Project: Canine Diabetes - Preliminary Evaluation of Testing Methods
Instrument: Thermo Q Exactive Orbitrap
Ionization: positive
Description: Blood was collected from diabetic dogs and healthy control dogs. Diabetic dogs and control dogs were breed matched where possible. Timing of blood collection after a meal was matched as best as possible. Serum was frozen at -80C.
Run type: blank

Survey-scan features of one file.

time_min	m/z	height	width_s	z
16.24	81.0447	4.3e5	1	-
16.24	126.1025	4.3e5	1	-
16.24	140.0817	3.9e5	1	-
16.24	87.0916	2.3e5	3	-
16.24	128.0818	2.2e5	1	-
16.24	123.0793	2.1e5	1	-
16.24	108.0683	2.0e5	1	-
16.24	112.0865	1.9e5	1	-
16.24	101.0345	1.6e5	1	-
16.24	153.1134	1.5e5	1	-
16.24	98.0711	1.4e5	3	-
16.24	174.0896	1.3e5	1	-
16.24	115.0862	1.3e5	8	-
16.24	115.0502	1.1e5	1	-
16.24	129.0657	9.8e4	1	-
16.24	126.0660	9.6e4	2	-
16.24	131.0815	9.6e4	1	-
16.24	156.0763	9.5e4	1	-
16.24	130.0973	9.2e4	1	-
16.24	84.0553	8.4e4	1	-
16.24	99.0917	8.3e4	1	-
16.24	432.7581	8.0e4	5	-
16.24	138.0659	8.0e4	5	-
16.24	155.1288	7.9e4	1	-
16.24	93.5030	7.9e4	4	-
16.24	107.0602	6.9e4	3	-
16.25	125.5295	7.7e4	1	-
16.25	453.2424	7.4e4	10	-
16.25	92.0064	1.0e5	1	-
16.26	207.0172	9.5e4	106	-
16.26	162.1023	7.2e4	6	-
16.26	89.0081	3.9e5	1	-
16.27	74.0600	2.9e5	2	-
16.27	114.5181	8.9e4	4	-
16.27	89.5066	4.4e5	5	-
16.27	92.0063	9.5e4	1	-
16.27	467.3161	6.5e4	9	-
16.28	91.0055	1.3e5	3	-
16.28	98.9608	8.6e4	8	-
16.28	111.0508	3.1e5	26	-
16.28	131.5734	6.5e4	11	-
16.29	93.5028	8.8e4	1	-
16.30	92.5031	2.7e5	2	-
16.30	425.2460	9.2e4	7	-
16.30	165.0907	8.7e4	9	-
16.30	829.5523	8.6e4	13	-
16.30	94.0400	7.1e4	1	-
16.30	126.1025	3.2e5	4	-
16.30	84.0577	1.0e5	26	-
16.30	70.9909	1.8e5	3	-
16.31	74.0600	3.2e5	3	-
16.31	92.0062	1.3e5	3	-
16.31	108.0683	1.2e5	6	-
16.31	93.5030	7.9e4	1	-
16.31	140.0816	3.2e5	2	-
16.31	167.0928	7.0e4	1	-
16.31	174.0898	6.8e4	2	-
16.32	89.0081	4.2e5	3	-
16.32	91.0084	4.0e5	8	-
16.32	92.5031	3.0e5	6	-
16.32	114.5180	8.7e4	4	-
16.33	89.0081	3.8e5	4	-
16.33	128.1181	3.4e5	2	-
16.33	423.2497	2.4e5	7	-
16.33	130.0972	6.6e4	5	-
16.33	111.0541	1.8e5	3	-
16.33	434.2618	1.1e5	2	-
16.34	89.5072	3.3e5	1	-
16.34	103.0864	4.9e5	2	-
16.34	87.0916	2.6e5	2	-
16.34	87.0553	1.7e5	14	-
16.34	99.0916	8.0e4	2	-
16.34	828.5496	1.8e5	19	-
16.34	92.0063	1.3e5	6	-
16.35	96.0680	8.3e4	2	-
16.35	424.2545	7.6e4	1	-
16.35	121.0152	7.2e4	14	-
16.35	110.9899	3.2e5	7	-
16.35	111.9867	1.2e5	5	-
16.36	89.5066	3.9e5	9	-
16.36	70.9910	2.0e5	4	-
16.36	111.9863	1.1e5	5	-
16.36	114.5179	8.4e4	8	-
16.37	81.5204	2.1e5	7	-
16.38	112.0504	1.2e5	5	-
16.39	74.0600	3.1e5	11	-
16.39	445.3341	1.1e5	19	1
16.39	432.7561	7.7e4	5	2
16.39	115.0502	7.0e4	1	-
16.40	110.9894	2.8e5	5	-
16.40	453.2423	7.4e4	3	-
16.41	92.5032	2.8e5	3	-
16.41	81.5203	1.5e5	1	-
16.41	111.0535	2.2e5	3	-
16.41	89.0081	3.6e5	4	-
16.42	70.9910	1.5e5	2	-
16.43	101.0115	7.1e4	1	-
16.43	81.5204	1.9e5	2	-
16.44	91.0083	3.9e5	1	-
16.44	103.0864	3.4e5	1	-
16.44	128.1181	2.9e5	1	-
16.44	112.0486	1.3e5	18	-
16.44	101.0344	8.6e4	1	-
16.44	113.1068	7.7e4	1	-
16.44	142.0974	7.3e4	2	-
16.44	131.5730	7.2e4	12	-
16.44	131.0816	7.2e4	1	-
16.44	92.0062	1.0e5	1	-
16.44	140.0817	1.6e5	3	-
16.44	78.9987	1.2e5	6	-
16.44	153.1271	6.7e4	8	-
16.45	434.2629	1.6e5	25	-
16.45	70.9910	1.5e5	2	-
16.45	768.5478	1.1e5	14	-
16.45	357.3007	7.2e4	5	-
16.46	81.0448	2.7e5	6	-
16.46	91.0083	3.3e5	2	-
16.46	431.7472	1.3e5	22	-
16.46	89.0081	3.5e5	7	-
16.47	131.0223	6.7e4	2	-
16.47	731.6047	1.3e5	38	1
16.48	453.2422	6.5e4	8	-
16.48	91.0082	3.3e5	1	-
16.49	126.0660	6.8e4	2	-
16.49	126.1025	2.7e5	1	-
16.49	123.0793	1.3e5	1	-
16.49	153.1133	1.2e5	1	-
16.49	128.0818	1.2e5	1	-
16.49	92.0063	1.2e5	7	-
16.49	101.0344	7.8e4	2	-
16.49	81.5204	1.8e5	5	-
16.50	70.9910	1.8e5	3	-
16.50	112.0504	1.2e5	4	-
16.50	93.5030	7.6e4	2	-
16.50	90.5044	4.2e5	124	-
16.50	87.0916	1.6e5	3	-
16.50	792.5510	7.8e4	5	-
16.50	91.0055	1.3e5	2	-
16.51	89.5066	4.2e5	3	-
16.51	110.8969	9.2e4	2	-
16.51	91.0083	3.4e5	3	-
16.52	140.0817	1.5e5	1	-
16.52	111.1424	1.1e5	2	-
16.52	99.5311	9.0e4	13	-
16.53	81.5204	1.8e5	2	-
16.55	81.5204	1.6e5	2	-
16.55	113.0705	2.0e5	2	-
16.55	422.2645	1.6e5	37	-
16.55	70.9910	1.4e5	1	-
16.55	792.5434	8.1e4	2	-
16.55	432.7521	7.7e4	9	-
16.56	91.0084	3.4e5	4	-
16.56	110.9891	3.0e5	9	-
16.56	90.5258	2.3e5	19	-
16.56	773.5863	1.9e5	84	-
16.57	87.0553	1.2e5	3	-
16.57	87.0916	7.1e4	1	-
16.57	419.7473	1.1e5	21	2
16.58	81.5203	1.9e5	1	-
16.58	114.5182	8.8e4	2	-
16.58	112.0504	1.1e5	3	-
16.59	85.0760	4.0e5	1	-
16.60	413.2647	1.3e5	5	-
16.60	121.0152	8.2e4	5	-
16.60	70.9910	1.7e5	3	-
16.60	792.5532	1.0e5	6	-
16.60	343.2849	8.9e4	1	-
16.60	393.2898	6.7e4	5	-
16.61	149.0228	2.3e5	6	-
16.61	286.6426	9.4e4	4	-
16.61	285.6448	2.1e5	6	-
16.61	100.0138	1.2e5	6	-
16.62	392.2865	3.8e5	6	-
16.62	91.0083	3.4e5	2	-
16.62	92.5031	3.0e5	7	-
16.62	118.0279	2.9e5	233	-
16.62	81.5204	2.0e5	5	-
16.62	84.0576	9.9e4	4	-
16.62	286.1465	8.7e4	5	-
16.62	184.0731	6.6e4	27	-
16.63	131.0222	7.6e4	1	-
16.63	110.9894	3.1e5	7	-
16.63	111.9857	1.1e5	2	-
16.63	92.0043	9.1e4	1	-
16.63	131.4936	8.8e4	6	-
16.63	141.9831	2.6e5	237	-
16.63	111.1421	7.7e4	2	-
16.64	337.1664	6.6e4	8	-
16.64	89.0081	3.4e5	3	-
16.64	92.0062	1.4e5	5	-
16.64	131.5738	7.8e4	4	-
16.64	732.5503	1.8e5	118	-
16.64	110.8971	8.5e4	2	-
16.64	423.2622	8.2e4	3	-
16.65	91.0082	3.2e5	1	-
16.65	114.5181	1.2e5	6	-
16.65	130.0608	7.0e4	3	-
16.65	85.0760	3.4e5	1	-
16.65	421.7631	2.8e5	41	-
16.65	89.5066	4.2e5	8	-
16.65	74.0600	3.1e5	8	-
16.65	792.5443	9.9e4	2	-
16.65	94.0400	7.5e4	4	-
16.66	111.9862	1.1e5	3	-
16.66	131.4931	7.6e4	3	-
16.66	70.9910	1.9e5	6	-
16.66	768.5886	1.8e5	16	-
16.66	83.0402	6.9e4	3	-
16.67	797.5838	1.9e5	73	-
16.67	631.1920	1.4e5	3	1
16.67	792.5524	9.5e4	9	-
16.67	421.2577	7.5e4	6	-
16.67	120.5272	7.4e4	1	-
16.68	81.5203	2.2e5	3	-
16.68	84.0575	1.0e5	2	-
16.68	142.5259	7.8e4	3	-
16.68	89.0081	3.0e5	1	-
16.68	633.1484	1.0e5	2	-
16.68	223.0630	9.0e4	3	-
16.69	74.0600	3.6e5	2	-
16.69	177.1131	1.3e5	58	-
16.69	822.6000	9.1e4	1	-
16.69	83.0800	7.2e4	3	-
16.69	796.5798	3.6e5	82	-
16.70	92.0063	1.1e5	3	-
16.70	111.0509	3.0e5	6	-
16.70	143.0813	2.9e5	154	-
16.70	772.5830	3.5e5	123	-
16.70	91.0083	3.3e5	2	-
16.70	112.0484	1.2e5	3	-
16.70	84.0576	1.1e5	2	-
16.70	93.5030	1.0e5	3	-
16.71	790.6242	1.1e5	35	-
16.71	74.0600	3.3e5	1	-
16.72	358.3669	3.5e5	6	1
16.72	420.7561	1.5e5	28	-
16.72	89.5066	4.5e5	4	-
16.72	837.6174	4.3e5	108	-
16.72	110.9901	3.4e5	5	-
16.72	70.9910	1.7e5	1	-
16.72	111.9872	1.2e5	5	-
16.72	94.0451	8.8e4	10	-
16.72	423.2623	7.6e4	2	-
16.72	131.4945	8.9e4	5	-
16.73	92.0063	1.4e5	2	-
16.73	83.0405	8.5e4	3	-
16.74	91.0079	2.9e5	1	-
16.74	111.1423	7.6e4	3	-
16.74	84.0576	1.2e5	2	-
16.74	139.0976	9.2e4	7	-
16.75	81.5204	2.1e5	3	-
16.75	92.0063	1.0e5	1	-
16.75	91.0084	3.4e5	6	-
16.75	141.5280	1.8e5	24	-
16.75	93.5030	8.7e4	3	-
16.76	92.0062	1.1e5	3	-
16.76	89.5066	4.2e5	2	-
16.76	185.9825	6.6e4	37	-
16.77	84.0575	1.4e5	1	-
16.77	112.0492	1.2e5	6	-
16.78	111.0510	2.8e5	5	-
16.78	81.5204	2.1e5	2	-
16.78	91.5020	2.0e5	83	-
16.78	408.2488	1.3e5	23	-
16.78	421.2580	7.6e4	3	-
16.78	765.5234	7.3e4	6	-
16.78	89.5066	4.3e5	4	-
16.78	81.0447	2.4e5	9	-
16.78	770.6024	8.4e4	1	-
16.79	143.9584	2.6e5	221	-
16.79	764.5187	1.4e5	11	-
16.79	84.0576	1.3e5	2	-
16.79	734.5667	9.1e4	52	-
16.79	731.5397	2.8e5	34	-
16.79	774.5917	7.4e4	4	-
16.80	190.9778	1.1e5	34	-
16.80	83.0804	8.5e4	6	-
16.80	92.0061	1.1e5	2	-
16.81	206.1397	9.3e4	25	-
16.81	185.9891	3.1e5	115	-
16.81	422.7615	1.4e5	38	-
16.81	131.5733	9.8e4	6	-
16.82	90.9766	1.8e5	35	-
16.82	125.5294	9.8e4	3	-
16.82	325.9365	9.3e4	12	-
16.83	105.9534	9.9e4	25	-
16.83	70.9910	1.9e5	7	-
16.83	111.1425	9.3e4	2	-
16.83	89.5066	4.1e5	2	-
16.83	81.5204	2.0e5	3	-
16.83	131.4928	9.5e4	5	-
16.83	96.0555	7.7e4	4	-
16.83	97.5144	7.5e4	3	-
16.84	81.0447	3.1e5	5	-
16.84	110.9882	2.7e5	4	-
16.84	94.0650	1.4e5	22	-
16.84	111.9857	1.0e5	5	-
16.84	83.0399	8.3e4	3	-
16.84	123.0914	2.9e5	62	-
16.84	108.0808	1.5e5	17	-
16.84	111.0662	1.4e5	23	-
16.84	137.1072	1.1e5	22	-
16.84	89.0081	3.1e5	9	-
16.84	162.1023	7.1e4	4	-
16.85	165.1131	4.3e5	111	-
16.85	84.0576	1.3e5	5	-
16.85	110.0233	2.0e5	4	-
16.86	74.0600	4.6e5	14	-
16.86	111.0505	3.0e5	4	-
16.86	145.9851	2.4e5	26	-
16.86	838.6237	1.6e5	96	-
16.86	112.0488	1.2e5	3	-
16.86	131.5727	1.0e5	4	-
16.86	83.0801	8.5e4	3	-
16.86	167.9983	8.1e4	11	-
16.86	432.7584	7.1e4	6	-
16.86	141.1021	7.1e4	5	-
16.86	98.9608	7.0e4	12	-
16.86	506.3600	6.7e4	4	-
16.86	91.0083	3.3e5	2	-
16.86	70.9910	1.8e5	2	-
16.86	93.5030	9.4e4	5	-
16.87	153.0443	7.1e4	6	-
16.87	81.5203	2.3e5	2	-
16.87	92.0062	1.2e5	4	-
16.87	768.5927	2.5e5	19	-
16.87	106.0455	1.4e5	19	-
16.87	184.0175	7.5e4	21	-
16.88	423.2625	6.9e4	7	-
16.88	89.5066	4.2e5	2	-
16.88	284.3307	7.6e4	7	-
16.88	181.0141	2.5e5	108	-
16.88	121.0152	7.7e4	2	-
16.88	176.9526	6.7e4	10	-
16.89	289.1765	8.4e4	9	-
16.89	110.8973	7.3e4	2	-
16.89	130.5333	1.3e5	19	-
16.90	757.5558	3.0e5	19	-
16.90	699.5967	6.9e4	11	-
16.90	217.9790	1.2e5	17	-
16.91	91.0083	3.1e5	2	-
16.91	89.0080	2.9e5	1	-
16.91	70.9910	1.4e5	1	-
16.91	138.5410	1.1e5	21	-
16.91	123.0488	9.3e4	10	-
16.91	110.5221	3.8e5	38	-
16.91	81.5203	1.9e5	1	-
16.91	111.9862	1.1e5	9	-
16.91	770.5996	6.8e4	3	-
16.92	111.0534	2.0e5	4	-
16.92	102.0658	2.0e5	22	-
16.92	134.0317	1.8e5	25	-
16.92	71.0604	1.5e5	21	-
16.92	104.1068	1.2e5	3	-
16.92	112.0508	1.1e5	2	-
16.92	83.0815	6.8e4	2	-
16.92	84.0575	1.5e5	2	-
16.92	130.0348	9.1e4	14	-
16.93	81.0447	3.3e5	6	-
16.93	248.1699	1.8e5	59	-
16.93	182.0221	1.8e5	24	-
16.93	406.7441	7.8e4	2	-
16.93	152.0464	1.7e5	19	-
16.93	215.9828	1.5e5	23	-
16.93	187.9834	1.5e5	44	-
16.93	790.6278	8.6e4	2	-
16.93	188.9780	3.2e5	119	-
16.93	795.6110	2.3e5	99	-
16.94	110.0233	2.0e5	2	-
16.94	70.9910	1.8e5	2	-
16.94	92.0064	1.2e5	4	-
16.94	89.5066	3.9e5	6	-
16.94	407.7473	2.7e5	23	-
16.94	84.0576	1.7e5	5	-
16.94	93.5030	8.0e4	5	-
16.95	134.5295	3.8e5	28	-
16.95	110.9892	3.1e5	9	-
16.95	92.5031	2.8e5	4	-
16.95	81.5204	1.9e5	1	-
16.95	408.7459	1.4e5	19	-
16.95	145.9537	1.1e5	119	-
16.95	101.5086	1.0e5	4	-
16.95	789.6149	4.0e5	66	-
16.95	91.0084	3.2e5	4	-
16.95	147.9833	1.1e5	23	-
16.95	762.5906	2.0e5	67	-
16.95	103.9551	1.9e5	34	-
16.95	769.5971	1.3e5	23	-
16.95	92.0063	9.7e4	3	-
16.96	95.0604	2.8e5	16	-
16.96	111.0494	2.1e5	2	-
16.96	112.0471	7.7e4	4	-
16.97	418.7393	1.8e5	4	-
16.97	227.0155	1.6e5	23	-
16.97	100.0757	8.8e4	16	-
16.97	89.0080	2.9e5	1	-
16.97	230.0043	1.3e5	23	-
16.97	70.9910	1.3e5	3	-
16.97	116.5239	1.2e5	9	-
16.97	230.1394	1.1e5	28	-
